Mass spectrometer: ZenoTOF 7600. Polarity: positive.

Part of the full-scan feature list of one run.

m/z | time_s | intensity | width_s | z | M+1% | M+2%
713.469 | 207 | 2.2e2 | 1 | - | - | -
831.545 | 207 | 2.2e2 | 1 | - | - | -
684.932 | 207 | 1.8e2 | 1 | - | - | -
885.730 | 207 | 6.0e2 | 2 | 3 | 141 | -
1127.894 | 208 | 1.8e2 | 2 | - | - | -
736.904 | 208 | 1.7e2 | 1 | - | - | -
912.572 | 208 | 7.0e2 | 2 | - | - | -
859.555 | 208 | 1.9e2 | 2 | - | - | -
685.055 | 208 | 1.7e2 | 0 | - | - | -
1095.686 | 208 | 2.4e2 | 2 | - | - | -
736.763 | 208 | 1.7e2 | 2 | - | - | -
688.914 | 208 | 5.3e2 | 2 | - | - | -
689.115 | 208 | 5.1e2 | 1 | - | - | -
689.314 | 208 | 2.8e2 | 2 | - | - | -
505.102 | 208 | 2.0e2 | 9 | - | - | -
688.515 | 209 | 2.3e2 | 1 | - | - | -
688.714 | 209 | 4.8e2 | 2 | - | - | -
502.236 | 209 | 4.3e2 | 3 | - | - | -
522.139 | 209 | 1.8e2 | 2 | - | - | -
597.787 | 209 | 3.0e2 | 2 | 2 | 77 | -
502.486 | 210 | 3.8e2 | 3 | - | - | -
502.737 | 210 | 3.1e2 | 1 | - | - | -
626.297 | 210 | 2.2e2 | 1 | - | - | -
917.573 | 210 | 2.1e2 | 1 | - | - | -
571.053 | 210 | 2.4e2 | 16 | - | - | -
1177.716 | 210 | 2.1e2 | 1 | 1 | 47 | -
1178.114 | 211 | 2.0e2 | 1 | - | - | -
538.300 | 211 | 4.2e2 | 2 | 3 | 69 | -
1177.914 | 211 | 2.6e2 | 1 | - | - | -
683.817 | 211 | 2.9e2 | 2 | - | - | -
682.815 | 212 | 7.5e2 | 2 | 2 | 77 | -
694.311 | 212 | 1.9e2 | 1 | - | - | -
581.758 | 212 | 2.2e2 | 3 | - | - | -
572.787 | 213 | 2.0e2 | 2 | 2 | 60 | -
539.227 | 213 | 1.9e2 | 1 | - | - | -
581.279 | 213 | 1.9e2 | 1 | - | - | -
509.223 | 214 | 3.4e2 | 2 | - | - | -
536.328 | 214 | 2.0e2 | 3 | - | - | -
541.283 | 214 | 2.6e2 | 7 | - | - | -
663.293 | 214 | 2.5e2 | 2 | - | - | -
663.691 | 215 | 1.7e2 | 1 | - | - | -
665.626 | 215 | 4.3e2 | 1 | 3 | 88 | -
828.867 | 215 | 2.4e2 | 1 | - | - | -
666.305 | 215 | 8.2e2 | 2 | - | - | -
852.887 | 215 | 4.3e2 | 1 | - | - | -
853.014 | 215 | 7.0e2 | 1 | - | - | -
682.914 | 215 | 2.2e2 | 1 | - | - | -
758.347 | 215 | 6.7e2 | 2 | - | - | -
682.613 | 215 | 5.0e2 | 1 | - | - | -
682.813 | 215 | 3.1e2 | 2 | - | - | -
606.008 | 215 | 2.3e2 | 1 | - | - | -
1110.008 | 215 | 1.9e2 | 2 | 3 | 109 | -
974.729 | 215 | 5.4e2 | 2 | - | - | -
975.015 | 215 | 4.2e2 | 2 | - | - | -
758.234 | 215 | 4.2e2 | 1 | 3 | 91 | -
682.712 | 215 | 3.2e2 | 1 | - | - | -
852.763 | 215 | 2.6e2 | 1 | 2 | 160 | -
758.680 | 215 | 2.3e2 | 2 | - | - | -
666.809 | 215 | 2.3e2 | 2 | - | - | -
571.049 | 215 | 2.1e2 | 1 | - | - | -
833.258 | 215 | 1.9e2 | 2 | - | - | -
832.883 | 216 | 1.0e3 | 2 | - | - | -
853.140 | 216 | 6.7e2 | 1 | - | - | -
666.507 | 216 | 5.6e2 | 2 | - | - | -
666.609 | 216 | 4.2e2 | 2 | - | - | -
853.390 | 216 | 3.7e2 | 1 | - | - | -
740.451 | 216 | 1.0e3 | 1 | - | - | -
740.340 | 216 | 8.1e2 | 2 | - | - | -
833.008 | 216 | 8.0e2 | 2 | - | - | -
951.579 | 216 | 7.9e2 | 2 | - | - | -
832.631 | 216 | 7.7e2 | 2 | 2 | 56 | -
951.435 | 216 | 7.4e2 | 2 | - | - | -
951.722 | 216 | 6.9e2 | 2 | - | - | -
666.407 | 216 | 5.9e2 | 1 | - | - | -
740.676 | 216 | 4.3e2 | 2 | - | - | -
832.506 | 216 | 3.6e2 | 1 | 1 | 18 | -
974.586 | 216 | 3.3e2 | 2 | - | - | -
758.793 | 216 | 2.8e2 | 1 | - | - | -
758.123 | 216 | 2.1e2 | 1 | - | - | -
682.512 | 216 | 2.0e2 | 1 | 2 | 54 | -
740.229 | 216 | 7.5e2 | 1 | 3 | 92 | -
758.458 | 216 | 5.8e2 | 2 | - | - | -
666.708 | 216 | 4.3e2 | 1 | - | - | -
951.293 | 216 | 3.2e2 | 2 | 1 | 31 | -
975.160 | 216 | 2.6e2 | 2 | - | - | -
952.152 | 216 | 2.2e2 | 2 | - | - | -
974.441 | 216 | 2.0e2 | 1 | 1 | 62 | -
666.207 | 216 | 1.8e2 | 2 | - | - | -
832.757 | 216 | 9.0e2 | 1 | - | - | -
951.864 | 216 | 8.5e2 | 2 | - | - | -
974.873 | 216 | 5.7e2 | 2 | - | - | -
740.785 | 216 | 4.3e2 | 1 | - | - | -
694.315 | 216 | 2.2e2 | 2 | - | - | -
952.010 | 216 | 6.3e2 | 2 | - | - | -
694.064 | 216 | 3.0e2 | 1 | - | - | -
740.118 | 216 | 4.6e2 | 2 | - | - | -
662.300 | 217 | 2.6e2 | 1 | - | - | -
662.050 | 217 | 2.0e2 | 2 | 2 | 67 | -
661.799 | 217 | 1.9e2 | 2 | 1 | 43 | -
848.887 | 217 | 1.7e2 | 1 | - | - | -
509.234 | 217 | 1.9e2 | 1 | - | - | -
970.299 | 217 | 1.9e2 | 0 | - | - | -
668.954 | 218 | 1.8e2 | 4 | - | - | -
555.100 | 218 | 1.3e3 | 1 | 1 | 22 | -
533.120 | 218 | 6.9e2 | 1 | 1 | 17 | -
582.038 | 218 | 3.1e2 | 2 | - | - | -
588.041 | 218 | 2.2e2 | 1 | - | - | -
565.363 | 218 | 1.9e2 | 3 | - | - | -
763.346 | 219 | 4.1e2 | 3 | 2 | 81 | -
742.200 | 219 | 2.2e2 | 1 | - | - | -
669.176 | 219 | 2.0e2 | 1 | - | - | -
815.211 | 219 | 1.8e2 | 1 | - | - | -
764.347 | 220 | 1.8e2 | 2 | - | - | -
669.316 | 220 | 2.5e2 | 1 | - | - | -
505.101 | 220 | 1.8e2 | 3 | - | - | -
733.353 | 220 | 6.5e2 | 3 | 1 | 43 | -
690.839 | 222 | 5.7e2 | 2 | 2 | 60 | -
525.289 | 222 | 1.3e3 | 7 | 1 | 29 | 18
503.307 | 223 | 1.3e3 | 7 | 1 | 35 | 10
585.309 | 223 | 3.2e2 | 7 | 1 | 31 | -
520.334 | 223 | 1.1e3 | 7 | 1 | 28 | 8
539.268 | 224 | 2.4e2 | 4 | 1 | 29 | -
534.313 | 224 | 2.3e2 | 4 | 1 | 32 | -
668.179 | 224 | 2.5e2 | 4 | - | - | -
517.285 | 225 | 2.2e2 | 6 | 1 | 41 | -
580.354 | 225 | 2.2e2 | 5 | - | - | -
1025.184 | 225 | 4.7e2 | 2 | - | - | -
1025.756 | 225 | 2.7e2 | 2 | - | - | -
717.931 | 225 | 2.7e2 | 2 | - | - | -
797.699 | 225 | 2.6e2 | 2 | - | - | -
1025.040 | 225 | 2.2e2 | 2 | - | - | -
1048.623 | 225 | 1.8e2 | 3 | - | - | -
1025.468 | 226 | 4.0e2 | 2 | - | - | -
1048.475 | 226 | 3.2e2 | 2 | - | - | -
1048.333 | 226 | 2.8e2 | 2 | - | - | -
897.285 | 226 | 2.7e2 | 2 | - | - | -
897.411 | 226 | 2.6e2 | 2 | - | - | -
1025.612 | 226 | 2.5e2 | 2 | - | - | -
815.706 | 226 | 1.8e2 | 2 | - | - | -
1025.325 | 226 | 4.6e2 | 2 | - | - | -
897.160 | 226 | 2.4e2 | 2 | - | - | -
531.267 | 226 | 1.9e2 | 3 | - | - | -
797.591 | 226 | 1.7e2 | 2 | - | - | -
816.320 | 226 | 2.1e2 | 8 | - | - | -
669.177 | 227 | 2.0e2 | 13 | - | - | -
505.100 | 227 | 2.1e2 | 11 | - | - | -
522.138 | 227 | 1.7e2 | 23 | - | - | -
782.111 | 228 | 1.7e2 | 2 | 2 | 63 | -
551.268 | 229 | 1.6e3 | 9 | - | - | -
566.239 | 230 | 4.0e2 | 9 | 1 | 40 | -
552.270 | 230 | 3.4e2 | 8 | - | - | -
564.360 | 231 | 1.5e3 | 5 | 1 | 29 | 7
629.336 | 232 | 2.2e2 | 5 | - | - | -
624.380 | 232 | 2.0e2 | 4 | 1 | 47 | -
569.315 | 232 | 1.6e3 | 5 | 1 | 26 | 17
547.333 | 232 | 1.4e3 | 5 | 1 | 37 | 10
583.294 | 233 | 2.0e2 | 5 | - | - | -
663.309 | 233 | 1.9e2 | 1 | - | - | -
509.257 | 233 | 1.8e2 | 8 | 1 | 28 | -
578.340 | 234 | 1.8e2 | 3 | - | - | -
1063.632 | 235 | 2.5e2 | 2 | - | - | -
1063.777 | 235 | 2.7e2 | 2 | - | - | -
931.055 | 235 | 2.1e2 | 2 | - | - | -
1063.489 | 236 | 2.6e2 | 2 | - | - | -
504.109 | 236 | 2.1e2 | 7 | - | - | -
551.226 | 236 | 6.0e2 | 9 | - | - | -
742.200 | 237 | 2.0e2 | 2 | - | - | -
571.057 | 237 | 1.9e2 | 5 | - | - | -
608.386 | 240 | 1.2e3 | 3 | 1 | 25 | 7
591.360 | 240 | 1.2e3 | 4 | 1 | 26 | 9
613.342 | 240 | 1.2e3 | 6 | 1 | 33 | 17
552.229 | 240 | 2.1e2 | 9 | 1 | 38 | -
553.284 | 242 | 2.9e2 | 3 | 1 | 32 | -
861.317 | 242 | 2.2e2 | 2 | - | - | -
627.321 | 242 | 2.2e2 | 4 | 1 | 21 | -
1004.537 | 243 | 2.5e2 | 4 | 3 | 100 | -
741.196 | 243 | 2.2e2 | 8 | - | - | -
706.316 | 244 | 5.4e2 | 3 | - | - | -
1358.708 | 244 | 5.4e2 | 3 | 1 | 95 | 40
706.818 | 245 | 1.5e3 | 3 | 2 | 79 | -
690.849 | 245 | 1.0e3 | 3 | 2 | 70 | -
698.834 | 245 | 4.1e2 | 3 | 2 | 78 | -
1380.691 | 245 | 3.6e2 | 5 | 1 | 79 | -
671.347 | 245 | 1.8e2 | 6 | 2 | 52 | -
663.500 | 246 | 1.7e2 | 2 | - | - | -
784.263 | 246 | 4.7e2 | 3 | - | - | -
1129.273 | 246 | 4.2e2 | 3 | - | - | -
1129.148 | 246 | 2.9e2 | 3 | - | - | -
1020.841 | 246 | 2.8e2 | 3 | - | - | -
1129.397 | 246 | 2.5e2 | 3 | - | - | -
1149.279 | 246 | 1.7e2 | 3 | - | - | -
1096.932 | 247 | 2.0e3 | 3 | - | - | -
959.816 | 247 | 2.0e3 | 3 | - | - | -
1097.075 | 247 | 1.8e3 | 3 | - | - | -
1119.939 | 247 | 1.6e3 | 3 | - | - | -
1097.218 | 247 | 1.6e3 | 3 | - | - | -
1119.797 | 247 | 1.5e3 | 3 | 1 | 13 | -
959.943 | 247 | 1.4e3 | 3 | - | - | -
980.074 | 247 | 1.4e3 | 3 | - | - | -
1096.504 | 247 | 1.4e3 | 3 | 1 | 31 | -
